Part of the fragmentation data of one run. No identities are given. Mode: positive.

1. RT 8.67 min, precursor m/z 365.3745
strong (>30%): 363.255 362.184 347.296 334.123 226.957 173.134
medium (5-30%): 363.177 362.239 327.198 297.867

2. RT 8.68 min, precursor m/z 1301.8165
strong (>30%): 652.286 651.280 633.270
medium (5-30%): 875.639 653.361 653.297 635.274 634.275 573.246
weak (<5%): 893.552 655.296 635.322 631.676 273.178

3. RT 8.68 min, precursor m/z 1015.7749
strong (>30%): 674.264 673.263
medium (5-30%): 675.271
weak (<5%): 1013.454 969.240 700.184 643.482 643.283 642.238 641.221 629.243 564.423 530.896 468.894

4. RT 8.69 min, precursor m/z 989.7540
strong (>30%): 673.263
medium (5-30%): 986.656 985.581 943.569 761.979 689.244 676.277 675.271 674.266 599.263 557.166 404.943 221.001 175.955

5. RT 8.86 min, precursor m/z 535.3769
strong (>30%): 533.251 515.249 507.275 506.228 448.257 447.218 435.252
medium (5-30%): 517.258 508.278 462.233 448.218 436.253 434.211 433.199

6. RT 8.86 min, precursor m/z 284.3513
strong (>30%): 265.255 263.081 247.239 244.995 227.118 225.899 210.925 174.185 155.032 148.151 135.114 111.080 103.095 97.102

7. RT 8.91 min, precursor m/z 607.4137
strong (>30%): 605.430 578.257 561.247 537.270 536.270 535.270 534.256 533.256 461.230 447.220
medium (5-30%): 573.341 505.263 171.136 146.099

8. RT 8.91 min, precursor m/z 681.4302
strong (>30%): 664.286 663.283 589.242 580.258 563.267 517.215
medium (5-30%): 679.309 607.256 590.240 516.204 479.208 465.199 436.237 226.958

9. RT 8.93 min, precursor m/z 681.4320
strong (>30%): 664.277 663.276 635.267 590.262 589.237 581.274 580.262 564.283 563.264 562.212 518.245 517.227 480.213 479.205

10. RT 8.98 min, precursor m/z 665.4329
strong (>30%): 647.284 573.248
medium (5-30%): 648.295 601.241 593.283 591.257 575.259 574.256 563.258 535.301 517.228 501.231 487.212 288.924

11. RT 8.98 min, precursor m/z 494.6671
strong (>30%): 492.548 489.404 472.318 460.264 435.107 418.884 391.308 385.172 362.921 356.916 243.163 242.289 226.955 208.096

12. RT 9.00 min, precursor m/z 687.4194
strong (>30%): 685.456 671.434 669.414 614.247 613.238 568.221 437.288 381.296 375.688 332.290 326.304 310.910 309.273 226.959

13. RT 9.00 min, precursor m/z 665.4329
strong (>30%): 661.485 648.283 647.297 575.260 574.255 573.247 564.269 547.246 501.228 444.190 343.242 226.955
medium (5-30%): 521.259 135.007

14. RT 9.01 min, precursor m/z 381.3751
strong (>30%): 379.287 377.073 352.871 324.330 311.183 276.071 254.182 253.076 216.184 196.040 192.979 190.901 131.092 130.999

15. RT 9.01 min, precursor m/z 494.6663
strong (>30%): 473.249 435.331 382.306 381.297 378.756 357.890 288.919 271.912 270.316 242.286 226.973 226.947 211.129 173.062

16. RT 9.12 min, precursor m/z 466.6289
strong (>30%): 464.290 463.393 441.807 424.162 422.054 393.117 358.376 353.309 330.929 283.309 268.971 246.948 242.287 177.122

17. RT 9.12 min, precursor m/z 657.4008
strong (>30%): 655.552 641.492 611.247 584.385 566.220 522.592 493.215 458.131 415.900 385.298 371.316 315.237 225.916 204.032

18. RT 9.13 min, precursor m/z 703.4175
strong (>30%): 701.339 616.266 615.256 612.234 585.249 548.369 430.910 419.960 362.938 303.194 294.947 226.950 158.961
medium (5-30%): 643.249

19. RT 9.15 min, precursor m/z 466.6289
strong (>30%): 443.356 426.168 425.335 421.204 412.806 405.173 397.988 385.231 341.656 316.273 256.264 239.085 197.134 188.047

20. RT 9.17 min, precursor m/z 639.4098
strong (>30%): 579.263 561.245 552.271 551.267 537.247 536.274 535.269 509.283 504.246 503.249 492.218 466.236 465.227 452.220

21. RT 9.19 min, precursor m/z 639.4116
strong (>30%): 579.258 552.271 535.271 508.282 507.273 503.244 465.228 421.235
medium (5-30%): 580.264 561.251 553.275 537.252 523.237 466.231

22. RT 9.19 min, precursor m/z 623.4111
strong (>30%): 605.285 573.246 546.260 545.251 535.267 486.203
medium (5-30%): 606.279 565.274 564.270 517.219 507.223 503.245 476.230 422.242

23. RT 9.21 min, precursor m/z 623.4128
strong (>30%): 605.274 574.252 573.247 564.268 546.260 545.253 535.268 503.238
medium (5-30%): 606.272 536.270 518.224 487.211 422.242 421.238

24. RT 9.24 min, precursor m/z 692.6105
strong (>30%): 570.388 486.860 424.278 420.880 413.264 386.234 385.237 354.230 334.148 293.187 288.913 254.865 220.931 189.930

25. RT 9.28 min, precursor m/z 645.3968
strong (>30%): 643.895 643.418 628.254 613.240 586.247 585.258 569.246 537.241 517.244 466.209 366.296 362.927 226.958 158.966

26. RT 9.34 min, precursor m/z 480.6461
strong (>30%): 477.361 411.100 286.878 283.320 283.116 281.174 270.316 243.869

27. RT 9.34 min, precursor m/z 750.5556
strong (>30%): 711.379 710.381 709.378
medium (5-30%): 746.850 712.377 695.358 516.358 466.529 391.247 315.871 266.176 243.903 226.950 158.959

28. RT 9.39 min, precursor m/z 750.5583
strong (>30%): 711.381 710.383 709.378
medium (5-30%): 712.377 709.511 695.340 693.356 299.193 288.922 287.174 282.126 257.854 226.980 220.927

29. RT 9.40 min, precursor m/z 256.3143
strong (>30%): 250.904 241.056 237.148 234.164 214.116 207.882 203.135 192.000 183.090 181.085 149.944 147.116 117.071

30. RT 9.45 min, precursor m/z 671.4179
strong (>30%): 669.433 635.385 634.914 612.357 610.305 608.493 559.365 543.851 469.350 420.949 419.961 353.168 229.150 226.947

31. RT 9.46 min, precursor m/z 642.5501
strong (>30%): 640.942 640.442 640.287 639.956 639.273 634.984 606.904 552.418 503.245 457.350 394.824 361.196 355.224 188.083

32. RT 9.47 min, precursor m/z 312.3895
strong (>30%): 310.311 310.160 304.169 293.275 291.167 288.690 283.685 254.830 245.042 236.129 187.007 158.966 150.092

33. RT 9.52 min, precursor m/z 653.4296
strong (>30%): 636.290 635.286 594.278 575.263 567.289 566.287 549.284 522.294 521.288 503.244 492.212 465.224 421.237 407.223

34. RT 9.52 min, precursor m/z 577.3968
strong (>30%): 549.282 521.254 503.243 493.264 476.211 461.201 422.236 235.133
medium (5-30%): 551.314 501.923 475.211 462.204 447.219 226.954

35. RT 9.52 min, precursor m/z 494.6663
strong (>30%): 492.546 478.428 457.285 451.271 409.204 383.297 362.924 320.779 293.057 270.313 226.953 215.153 158.962 90.974

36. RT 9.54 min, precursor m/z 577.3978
strong (>30%): 550.285 549.286 521.277 521.258 448.221 447.214 433.196 421.237
medium (5-30%): 561.285 551.298 548.275 461.224 461.194 434.241

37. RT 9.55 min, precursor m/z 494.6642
strong (>30%): 492.553 492.323 462.734 415.191 385.232 288.919 226.951 220.938
medium (5-30%): 398.334 385.204 362.928 329.096 297.131 270.314

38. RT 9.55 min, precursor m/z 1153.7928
strong (>30%): 578.280 577.280
medium (5-30%): 1129.722 1110.703 616.276 609.346 576.290 576.152 525.955 464.371 459.974 158.963 157.102 120.143

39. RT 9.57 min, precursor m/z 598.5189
strong (>30%): 596.911 595.381 587.397 563.858 563.226 461.332 430.923 426.761 356.917 288.923 226.952 214.150
medium (5-30%): 377.299 263.123

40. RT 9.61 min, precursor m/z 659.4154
strong (>30%): 657.364 627.254 537.222
medium (5-30%): 651.813 643.310 642.266 641.268 629.261 609.240 600.260 599.257 539.214 531.969 222.114

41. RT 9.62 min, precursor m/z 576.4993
strong (>30%): 573.902 561.269 540.845 515.766 494.557 475.132 424.742 298.843 267.258 226.948 158.976 151.042 125.094 122.092

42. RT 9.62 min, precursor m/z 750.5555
strong (>30%): 711.378 710.382 709.380
medium (5-30%): 713.393 712.381 695.345 694.356 693.346 623.267
weak (<5%): 747.010 654.327 376.427 226.956 216.917

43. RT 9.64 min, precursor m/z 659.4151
strong (>30%): 641.270 627.258 609.245 601.272 600.264 599.259 583.263 559.265 540.210 537.226 483.212
medium (5-30%): 587.257 584.268 511.240

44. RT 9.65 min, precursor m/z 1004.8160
strong (>30%): 660.284 659.282
medium (5-30%): 1002.639 923.816 766.804 689.187 662.276 661.279 659.096 600.260 599.243 414.994 226.952 174.948

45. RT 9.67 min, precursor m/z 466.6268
strong (>30%): 463.268 442.337 419.192 367.315 326.307 324.258 272.327 242.285 212.994

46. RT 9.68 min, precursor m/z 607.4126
strong (>30%): 548.274 547.269
medium (5-30%): 575.266 549.276 519.243 505.223 487.242 473.233 461.230 460.219 459.217 447.216 446.213 263.123

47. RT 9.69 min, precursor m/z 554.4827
strong (>30%): 552.733 552.603 552.355 551.825 537.012 502.371 428.132 421.244 417.861 264.925 251.125 226.948 221.140 130.836

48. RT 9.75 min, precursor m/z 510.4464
strong (>30%): 508.580
medium (5-30%): 508.387 507.551 507.329 453.770 421.729 410.467 377.219 306.906 226.956 195.070 174.940 133.101 117.088

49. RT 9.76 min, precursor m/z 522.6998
strong (>30%): 520.867 520.580 481.350 448.340 440.192 360.282 288.921 279.243 254.139 249.928 240.917 240.272 219.174 158.966

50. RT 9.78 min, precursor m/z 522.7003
strong (>30%): 519.388 506.531 489.327 456.825 455.556 406.249 336.988 336.922 330.852 320.857 298.159 268.293 189.163 184.886

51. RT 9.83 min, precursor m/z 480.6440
strong (>30%): 476.316 465.527 462.308 345.903 310.084 293.910 270.315 256.303 242.281 195.963 158.971 128.953 120.050

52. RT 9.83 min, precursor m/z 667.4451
strong (>30%): 649.299 593.279 576.268 575.268 567.296 566.292 565.275 549.284 504.257 421.238 226.950
medium (5-30%): 664.433 503.241 422.245

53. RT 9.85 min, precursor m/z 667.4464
strong (>30%): 650.297 593.275 575.264 566.289 549.284 521.291 504.249 503.253 465.223 450.276 423.239 422.246 407.225 362.919

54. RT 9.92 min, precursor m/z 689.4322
strong (>30%): 686.937 615.246 603.298 602.279 601.287 599.257 598.250 597.255 583.224 580.288 579.298 543.274 341.223 226.956

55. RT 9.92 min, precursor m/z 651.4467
strong (>30%): 633.307 587.261 578.284 560.279 559.270 550.289 549.283 226.950
medium (5-30%): 649.458 579.297 577.278 485.231 473.244 421.229

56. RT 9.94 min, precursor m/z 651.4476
strong (>30%): 634.311 633.309 588.267 587.267 560.270 559.269 549.283 499.207
medium (5-30%): 606.275 579.291 514.234 486.238 476.219 407.219

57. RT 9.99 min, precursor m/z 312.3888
strong (>30%): 310.329 310.297 290.875 235.140 174.945 149.136 121.096 102.089

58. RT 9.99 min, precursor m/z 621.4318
strong (>30%): 619.429 593.267 562.290 561.286 549.279 535.262 533.250 492.258 431.263
medium (5-30%): 595.286 563.286 461.233 460.225 445.987

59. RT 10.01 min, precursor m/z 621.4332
strong (>30%): 562.286 561.286
medium (5-30%): 595.277 594.290 593.273 563.296 547.269 533.253 515.243 505.222 492.251 461.232 460.222 459.217

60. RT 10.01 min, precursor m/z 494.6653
strong (>30%): 492.552 362.927 362.248 288.917 271.318 270.324 242.284 226.953 133.084
medium (5-30%): 454.185 440.475 381.158 320.281 299.920

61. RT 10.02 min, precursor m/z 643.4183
strong (>30%): 557.790 483.359 405.358 371.165 362.975 321.236 308.904 307.147 302.174 285.272 277.174 226.952 172.101 158.976

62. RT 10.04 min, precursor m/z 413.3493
strong (>30%): 410.470 396.369 375.157 371.164 273.223 262.916 223.156 187.137 177.131 163.147 161.128 159.116 147.124 109.099

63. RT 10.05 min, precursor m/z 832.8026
strong (>30%): 496.304 495.299
medium (5-30%): 497.304 495.568 494.566
weak (<5%): 699.834 611.431 566.893 536.327 498.299 495.164 442.314 360.321 226.950

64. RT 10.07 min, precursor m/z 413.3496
strong (>30%): 411.477 411.320 410.470 395.364 371.251 357.815 345.891 338.340 286.281 189.018 157.097 127.109 109.104 97.033

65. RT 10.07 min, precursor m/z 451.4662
strong (>30%): 433.292 414.270 413.267 403.262 382.297 371.156 339.340 338.342 268.870 250.882

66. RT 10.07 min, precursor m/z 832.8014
strong (>30%): 496.302 495.295 494.560
medium (5-30%): 700.466 540.325 497.303 495.568 425.053 406.272 362.926 360.321 297.972 221.122 184.888

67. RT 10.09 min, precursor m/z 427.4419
strong (>30%): 425.359 424.485 385.174 361.327 360.320 295.242 226.950 200.961 109.100
medium (5-30%): 425.505 424.442 400.391 158.967 135.121

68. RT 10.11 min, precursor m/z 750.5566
strong (>30%): 711.380 710.383 709.381
medium (5-30%): 713.387 712.379 693.346 413.266
weak (<5%): 695.346

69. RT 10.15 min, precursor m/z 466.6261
strong (>30%): 464.269 435.379 431.919 422.281 392.290 380.254 352.794 338.205 332.818 312.886 265.962 258.826 242.864 226.950

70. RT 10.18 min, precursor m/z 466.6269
strong (>30%): 440.843 437.674 435.250 428.218 414.803 397.827 393.186 377.211 373.218 330.814 245.943 242.278 226.952 184.886

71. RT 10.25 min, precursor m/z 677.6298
strong (>30%): 339.344 338.340
medium (5-30%): 675.484 674.767 642.911 613.345 472.907 389.089 340.346 321.314 277.171 260.833 244.164 226.950

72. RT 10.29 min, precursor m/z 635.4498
strong (>30%): 563.297 562.286 561.284
medium (5-30%): 607.284 593.314 589.277 564.302 535.266 461.231 460.229 430.919 362.926 226.950 158.963

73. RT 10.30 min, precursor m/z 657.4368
strong (>30%): 655.465 613.996 566.896 542.212 539.247 524.817 449.334 404.217 399.288 383.835 308.889 242.984 226.949 155.185

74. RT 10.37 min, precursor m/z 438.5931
strong (>30%): 436.492 435.854 401.329 394.269 372.169 360.323 329.245 321.865 305.266 284.294 242.279 186.221

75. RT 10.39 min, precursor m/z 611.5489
strong (>30%): 609.421 609.306 608.941 579.297 576.368 498.913 353.252 336.935 306.892 278.141 226.945 200.949 158.965 66.942

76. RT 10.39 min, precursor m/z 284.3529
strong (>30%): 282.178 239.153 230.872 186.023 180.087 135.072

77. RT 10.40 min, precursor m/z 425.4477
strong (>30%): 393.369 363.729 357.141 299.075 295.189 289.294 288.949 288.919 272.227 266.054 242.989 226.952 220.938 107.086

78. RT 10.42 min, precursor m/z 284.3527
strong (>30%): 246.757 243.890 165.158 133.976 115.964 111.122

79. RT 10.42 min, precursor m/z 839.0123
strong (>30%): 566.885 226.952
medium (5-30%): 835.082 770.862 702.855 634.876 430.912 362.926 330.715 320.864 306.885 295.203 286.968 158.965

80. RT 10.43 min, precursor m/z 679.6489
strong (>30%): 677.498 677.450 611.936 594.277 275.269 226.949
medium (5-30%): 607.416 540.897 520.129 401.245 269.016 252.883 248.062 242.928

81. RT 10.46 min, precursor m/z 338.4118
strong (>30%): 322.317 321.316 303.303 296.188 254.251 233.250 215.754 198.185 177.161 163.149 139.115 135.116 121.999 114.092

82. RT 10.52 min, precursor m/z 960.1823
strong (>30%): 495.567 494.565
medium (5-30%): 496.572 492.401 489.408 226.953
weak (<5%): 592.827 517.300 498.897 497.576 460.898 362.000 178.188 118.914

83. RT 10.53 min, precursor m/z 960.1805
strong (>30%): 495.569 494.564
medium (5-30%): 755.698 555.360 531.163 505.838 496.566 457.845 438.501 430.918 336.931 294.939 226.952 158.963

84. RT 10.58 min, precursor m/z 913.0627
strong (>30%): 495.570 494.561 226.950
medium (5-30%): 910.646 909.739 828.914 590.830 489.895 489.432 410.773 306.901 228.952 227.950 129.991

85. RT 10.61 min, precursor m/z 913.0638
strong (>30%): 494.565 226.953
medium (5-30%): 909.642 799.190 761.536 611.848 495.574 377.249 371.160 362.928 309.282 242.947 159.974 158.965

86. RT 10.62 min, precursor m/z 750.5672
strong (>30%): 711.379 710.384 709.378
medium (5-30%): 712.382
weak (<5%): 714.376 713.382 693.347 655.323 226.952

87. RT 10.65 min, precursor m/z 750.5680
strong (>30%): 711.381 710.382 709.380
medium (5-30%): 712.381 693.349
weak (<5%): 747.850 713.384 696.352 695.343 494.570 226.949

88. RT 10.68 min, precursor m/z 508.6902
strong (>30%): 506.565 479.380 460.220 442.165 441.292 346.802 332.890 306.891 291.197 270.320 226.953 153.131 153.052 152.165

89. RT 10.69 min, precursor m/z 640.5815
strong (>30%): 226.955
medium (5-30%): 632.947 595.052 550.602 507.180 437.147 430.921 401.939 300.788 255.291 219.112 216.917 205.148 173.144

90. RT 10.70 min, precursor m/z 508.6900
strong (>30%): 506.568 505.415 451.790 441.269 439.137 434.395 372.172 315.166 308.888 270.311 235.137 226.959 111.081 101.097

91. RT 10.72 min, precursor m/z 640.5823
strong (>30%): 638.674 638.470 638.415 637.962 611.414 606.371 569.959 430.938 371.173 298.330 291.228 227.959 226.951 214.151

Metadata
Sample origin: Cyanobacteria
Instrument: maXis
Preparation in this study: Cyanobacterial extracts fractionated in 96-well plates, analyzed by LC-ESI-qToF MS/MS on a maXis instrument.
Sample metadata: method: LC-ESI-qToF MS/MS, maXis
Study: Cyanobacteria
